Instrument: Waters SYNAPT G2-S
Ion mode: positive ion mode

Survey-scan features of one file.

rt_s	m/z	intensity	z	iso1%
1295	149.023	2.1e2	-	-
1295	126.031	2.0e2	-	-
1295	226.177	1.5e2	-	-
1295	245.019	1.5e2	-	-
1295	140.988	1.4e2	-	-
1295	156.965	1.3e2	-	-
1296	834.236	4.0e2	-	-
1296	212.238	3.4e2	-	-
1296	711.198	2.4e2	-	-
1296	340.986	2.1e2	-	-
1296	273.165	1.7e2	-	-
1297	751.232	4.7e2	1	66
1297	324.992	2.3e2	-	-
1297	241.273	2.2e2	-	-
1297	688.194	2.2e2	-	-
1297	800.235	1.6e2	-	-
1297	189.113	1.5e2	-	-
1298	306.303	4.0e2	-	-
1298	230.139	3.1e2	-	-
1299	400.972	1.9e2	-	-
1299	324.981	1.6e2	-	-
1299	245.015	1.3e2	-	-
1299	300.987	1.3e2	-	-
1300	413.266	2.0e2	-	-
1300	526.430	1.8e2	-	-
1301	464.998	2.9e2	-	-
1301	244.979	2.5e2	-	-
1301	376.356	1.5e2	-	-
1301	184.996	1.3e2	-	-
1302	225.023	2.9e2	-	-
1302	306.310	2.6e2	-	-
1302	214.955	2.4e2	-	-
1302	516.539	2.1e2	-	-
1302	141.004	1.5e2	-	-
1302	715.160	1.4e2	-	-
1302	310.201	1.2e2	-	-
1303	384.000	2.5e2	-	-
1303	224.025	2.3e2	-	-
1303	274.977	1.6e2	-	-
1303	266.031	1.5e2	-	-
1304	116.986	2.8e2	-	-
1304	165.051	2.7e2	-	-
1304	169.132	2.5e2	-	-
1304	799.256	2.0e2	-	-
1304	436.943	1.5e2	-	-
1304	209.170	1.3e2	-	-
1304	124.036	1.3e2	-	-
1305	271.165	2.9e2	-	-
1305	356.962	1.2e2	-	-
1306	760.208	3.9e2	-	-
1306	536.163	2.4e2	-	-
1306	133.064	2.2e2	-	-
1306	171.149	2.1e2	-	-
1306	687.206	1.8e2	-	-
1306	228.009	1.6e2	-	-
1306	184.000	1.5e2	-	-
1306	229.003	1.2e2	-	-
1308	611.178	3.0e2	-	-
1308	834.225	2.5e2	-	-
1308	182.190	2.0e2	-	-
1308	129.102	2.0e2	-	-
1308	112.113	1.7e2	-	-
1308	613.177	1.4e2	-	-
1309	203.062	2.3e2	-	-
1309	247.166	1.5e2	-	-
1309	637.969	1.2e2	-	-
1310	354.283	4.2e2	-	-
1310	369.019	2.0e2	-	-
1310	278.952	1.9e2	-	-
1310	280.096	1.9e2	-	-
1310	240.003	1.5e2	-	-
1311	308.015	3.2e2	-	-
1311	230.247	1.7e2	-	-
1311	126.999	1.6e2	-	-
1312	266.038	3.2e2	-	-
1312	101.020	2.8e2	-	-
1312	287.044	2.4e2	-	-
1314	187.125	1.6e2	-	-
1314	368.422	1.6e2	-	-
1315	123.040	1.5e2	-	-
1315	244.022	1.4e2	-	-
1315	615.451	1.4e2	-	-
1316	212.236	2.6e2	-	-
1316	288.041	2.2e2	-	-
1316	226.022	1.8e2	-	-
1316	399.249	1.7e2	-	-
1316	300.026	1.3e2	-	-
1317	465.002	3.3e2	-	-
1318	301.020	3.5e2	-	-
1318	354.279	3.1e2	-	-
1318	487.506	3.0e2	-	-
1318	180.980	2.1e2	-	-
1318	384.990	1.9e2	-	-
1321	404.992	3.3e2	-	-
1321	126.030	1.5e2	-	-
1322	550.622	3.9e2	-	-
1322	326.377	3.9e2	-	-
1322	383.001	2.8e2	-	-
1322	832.253	1.3e2	-	-
1324	284.044	4.1e2	-	-
1324	300.022	1.6e2	-	-
1324	368.020	1.4e2	-	-
1325	247.003	2.8e2	-	-
1325	687.204	2.7e2	-	-
1325	802.248	1.4e2	-	-
1325	405.990	1.3e2	-	-
1325	731.133	1.3e2	-	-
1326	102.969	2.9e2	-	-
1326	612.179	2.8e2	-	-
1326	149.023	2.3e2	-	-
1326	161.041	2.2e2	-	-
1326	268.035	1.3e2	-	-
1326	202.067	1.2e2	-	-
1327	615.953	2.0e2	-	-
1327	688.197	1.4e2	-	-
1328	306.307	2.5e2	-	-
1328	278.954	2.0e2	-	-
1329	286.039	4.2e2	-	-
1329	258.996	3.6e2	-	-
1329	180.977	2.7e2	-	-
1329	659.976	1.6e2	-	-
1330	338.961	3.9e2	-	-
1330	711.205	3.6e2	1	29
1330	141.005	1.2e2	-	-
1331	228.008	2.7e2	-	-
1331	169.133	2.5e2	-	-
1331	267.036	1.8e2	-	-
1331	141.051	1.2e2	-	-
1332	260.956	3.3e2	-	-
1332	800.237	2.4e2	-	-
1332	230.248	2.3e2	-	-
1332	240.005	1.4e2	-	-
1333	309.009	4.3e2	-	-
1333	570.594	1.4e2	-	-
1333	368.020	1.4e2	-	-
1333	271.165	1.4e2	-	-
1333	715.158	1.2e2	-	-
1333	240.001	1.2e2	-	-
1334	402.408	1.5e2	-	-
1334	368.424	1.2e2	-	-
1335	111.091	4.0e2	-	-
1335	143.019	3.5e2	-	-
1335	212.238	3.0e2	-	-
1335	383.998	2.8e2	-	-
1335	257.969	2.1e2	-	-
1335	199.180	1.9e2	-	-
1335	148.087	1.8e2	-	-
1335	369.016	1.8e2	-	-
1335	836.239	1.7e2	-	-
1335	354.287	1.3e2	-	-
1335	429.237	1.3e2	-	-
1336	194.154	4.3e2	-	-
1336	752.222	2.6e2	-	-
1336	480.975	2.1e2	-	-
1336	258.278	1.9e2	-	-
1336	693.185	1.6e2	-	-
1336	721.503	1.2e2	-	-
1337	359.239	2.9e2	-	-
1337	711.206	2.9e2	-	-
1337	194.152	2.6e2	-	-
1337	102.010	2.1e2	-	-
1337	245.017	1.7e2	-	-
1337	200.972	1.6e2	-	-
1338	323.994	2.8e2	-	-
1338	637.466	2.2e2	-	-
1338	209.153	1.6e2	-	-
1340	551.629	2.2e2	-	-
1340	244.980	1.7e2	-	-
1340	612.173	1.6e2	-	-
1340	356.965	1.4e2	-	-
1341	799.245	4.4e2	-	-
1341	302.023	1.8e2	-	-
1342	611.180	2.8e2	-	-
1342	175.133	2.5e2	-	-
1342	326.373	1.7e2	-	-
1342	538.158	1.4e2	-	-
1342	199.976	1.3e2	-	-
1343	801.232	1.9e2	-	-
1344	262.975	2.8e2	-	-
1344	230.137	2.7e2	-	-
1344	161.041	1.4e2	-	-
1344	228.005	1.4e2	-	-
1345	257.965	3.1e2	-	-
1345	344.981	2.6e2	-	-
1345	414.956	1.9e2	-	-
1345	203.065	1.5e2	-	-
1345	184.995	1.2e2	-	-
1346	759.231	2.8e2	-	-
1346	244.977	1.8e2	-	-
1346	369.016	1.3e2	-	-
1347	832.241	3.1e2	-	-
1347	835.227	2.0e2	1	39
1347	107.008	1.5e2	-	-
1347	324.982	1.2e2	-	-
1348	694.180	2.0e2	-	-
1348	271.165	1.4e2	-	-
1348	663.444	1.4e2	-	-
1349	241.271	3.7e2	-	-
1349	761.218	3.4e2	-	-
1349	496.951	1.5e2	-	-
1349	340.989	1.3e2	-	-
1349	753.240	1.2e2	-	-
1350	217.105	3.7e2	-	-
1350	384.996	2.2e2	-	-
1350	203.062	2.0e2	-	-
1350	309.013	1.9e2	-	-
1350	327.382	1.3e2	-	-
1350	528.508	1.3e2	-	-
1351	301.019	4.5e2	-	-
1351	175.132	2.2e2	-	-
1351	369.019	2.1e2	-	-
1351	244.021	2.1e2	-	-
1351	832.250	1.8e2	-	-
1352	306.306	2.6e2	-	-
1352	257.969	2.0e2	-	-
1352	187.125	1.9e2	-	-
1353	833.223	2.5e2	-	-
1353	762.214	1.9e2	-	-
1353	335.338	1.6e2	-	-
1353	593.443	1.4e2	-	-
1353	199.978	1.2e2	-	-
1354	306.302	3.1e2	-	-
1354	324.989	2.7e2	-	-
1354	711.203	2.7e2	-	-
1354	388.397	1.7e2	-	-
1354	287.037	1.7e2	-	-
1354	389.394	1.3e2	-	-
1354	226.023	1.2e2	-	-
1356	273.166	2.0e2	-	-
1356	209.173	1.9e2	-	-
1356	779.151	1.3e2	-	-
1357	260.957	2.7e2	-	-
1357	244.018	1.5e2	-	-
1357	240.001	1.3e2	-	-
1358	224.024	2.8e2	-	-
1358	693.180	2.2e2	-	-
1358	413.266	1.8e2	-	-
1359	711.212	2.5e2	-	-
1359	160.046	2.0e2	-	-
1359	195.156	1.4e2	-	-
1360	799.239	3.4e2	-	-
1360	226.180	2.9e2	-	-
1360	348.325	2.5e2	-	-
1360	801.234	2.0e2	1	68
1360	340.987	1.9e2	-	-
1360	516.538	1.5e2	-	-
1361	833.247	3.6e2	-	-
1361	751.239	3.4e2	-	-
1361	287.045	2.5e2	-	-
1361	258.278	1.3e2	-	-
1362	687.195	4.3e2	-	-
1362	375.213	3.8e2	-	-
1362	308.012	3.3e2	-	-
1362	182.189	2.2e2	-	-
1362	241.269	2.2e2	-	-
1362	465.001	2.1e2	-	-
1362	374.338	1.4e2	-	-
1363	262.979	3.8e2	-	-
1363	710.211	3.5e2	-	-
1363	184.000	1.7e2	-	-
1363	753.233	1.4e2	-	-
1363	148.087	1.2e2	-	-
1364	420.963	2.3e2	-	-
1364	171.149	2.3e2	-	-
1364	271.166	2.2e2	-	-
1364	116.986	2.1e2	-	-
1364	300.023	1.8e2	-	-
1364	123.040	1.4e2	-	-
1364	138.103	1.2e2	-	-
1365	230.141	3.0e2	-	-
1365	611.176	2.3e2	-	-
1365	659.481	2.2e2	-	-
1365	228.010	1.7e2	-	-
1365	244.981	1.5e2	-	-
1365	762.225	1.3e2	-	-
1366	165.050	3.5e2	-	-
1366	258.998	3.3e2	-	-
1366	170.128	2.5e2	-	-
1366	359.235	2.4e2	-	-
1366	389.014	2.0e2	-	-
1366	310.201	1.9e2	-	-
1366	340.983	1.4e2	-	-
1367	834.231	4.5e2	-	-
1367	166.097	1.8e2	-	-
1367	436.939	1.4e2	-	-
1367	189.112	1.4e2	-	-
1368	570.595	1.8e2	-	-
1368	752.244	1.8e2	-	-
1368	414.955	1.6e2	-	-
1368	402.405	1.4e2	-	-
1368	203.063	1.3e2	-	-
1368	280.094	1.2e2	-	-
1369	212.238	2.7e2	-	-
1369	280.980	1.9e2	-	-
1369	161.041	1.6e2	-	-
1369	127.026	1.2e2	-	-
1371	286.043	4.7e2	-	-
1371	309.010	3.7e2	-	-
1371	362.373	2.8e2	-	-
1371	375.217	2.6e2	-	-
1371	383.998	2.4e2	-	-
1371	258.994	1.9e2	-	-
1371	715.159	1.8e2	-	-
1371	694.181	1.8e2	-	-
1371	340.990	1.6e2	-	-
1371	132.055	1.2e2	-	-
1372	184.995	2.3e2	-	-
1372	148.087	1.4e2	-	-
1373	398.970	3.7e2	1	30
1373	404.990	3.1e2	-	-
1373	181.171	1.7e2	-	-
1374	257.967	2.5e2	-	-
1374	268.032	2.0e2	-	-
1374	274.974	1.9e2	-	-
1374	247.167	1.6e2	-	-
1374	368.023	1.5e2	-	-
1374	126.999	1.5e2	-	-
1374	346.305	1.3e2	-	-
1375	693.173	3.1e2	-	-
1375	228.007	2.8e2	-	-
1375	181.169	2.4e2	-	-
1375	593.436	1.4e2	-	-
1375	226.023	1.3e2	-	-
1376	611.182	2.9e2	-	-
1376	480.977	2.5e2	-	-
1376	801.242	2.4e2	-	-
1376	244.019	1.3e2	-	-
1376	482.405	1.2e2	-	-
1377	143.038	4.6e2	-	-
1377	306.305	3.3e2	-	-
1377	359.241	2.2e2	-	-
1377	570.456	1.6e2	-	-
1377	400.977	1.4e2	-	-
1378	247.003	3.6e2	-	-
1378	240.001	2.3e2	-	-
1378	224.029	2.2e2	-	-
1378	540.991	1.3e2	-	-
1379	800.246	4.0e2	-	-
1379	323.989	3.4e2	-	-
1379	348.323	2.9e2	-	-
1379	324.986	2.4e2	-	-
1379	516.537	2.0e2	-	-
1379	399.244	1.6e2	-	-
1379	681.491	1.2e2	-	-
1380	308.015	3.2e2	-	-
1380	107.009	1.5e2	-	-
1381	834.231	3.6e2	-	-
1381	241.270	2.5e2	-	-
1381	464.997	2.2e2	-	-
1381	267.039	2.1e2	-	-
1383	326.375	3.1e2	-	-
1383	759.232	2.9e2	-	-
1383	693.167	1.9e2	-	-
1383	688.194	1.9e2	-	-
1383	355.284	1.4e2	-	-
1383	183.999	1.4e2	-	-
1383	200.988	1.4e2	-	-
1384	230.140	3.6e2	-	-
1384	835.245	2.0e2	-	-
1384	302.017	1.5e2	-	-
1384	363.371	1.5e2	-	-
1384	460.474	1.5e2	-	-
1384	158.996	1.4e2	-	-
1384	209.202	1.2e2	-	-
1385	213.113	2.9e2	-	-
1385	359.237	2.2e2	-	-
1385	340.989	1.2e2	-	-
1386	799.242	4.2e2	-	-
1387	182.999	3.7e2	-	-
1387	711.211	3.3e2	1	45
1387	182.191	2.6e2	-	-
1387	570.600	1.3e2	-	-
1388	217.107	2.2e2	-	-
1389	199.180	2.0e2	-	-
1389	280.978	1.7e2	-	-
1389	173.078	1.5e2	-	-
1389	125.108	1.4e2	-	-
1390	301.019	3.5e2	-	-
1390	659.481	1.4e2	-	-
1391	143.019	2.5e2	-	-
1391	123.040	1.2e2	-	-
1392	278.953	2.2e2	-	-
1392	369.018	2.1e2	-	-
1392	245.017	1.4e2	-	-
1392	658.507	1.2e2	-	-
1393	835.237	1.5e2	-	-
1395	182.190	2.9e2	-	-
1395	203.062	2.0e2	-	-
1395	360.955	1.9e2	-	-
1395	258.995	1.8e2	-	-
1395	302.020	1.8e2	-	-
1395	243.988	1.4e2	-	-
1396	388.395	2.7e2	-	-
1396	273.168	1.7e2	-	-
1397	761.211	4.1e2	-	-
1397	801.254	2.3e2	-	-
1397	694.182	2.0e2	-	-
1397	346.309	2.0e2	-	-
1397	401.215	1.5e2	-	-
1397	226.181	1.4e2	-	-
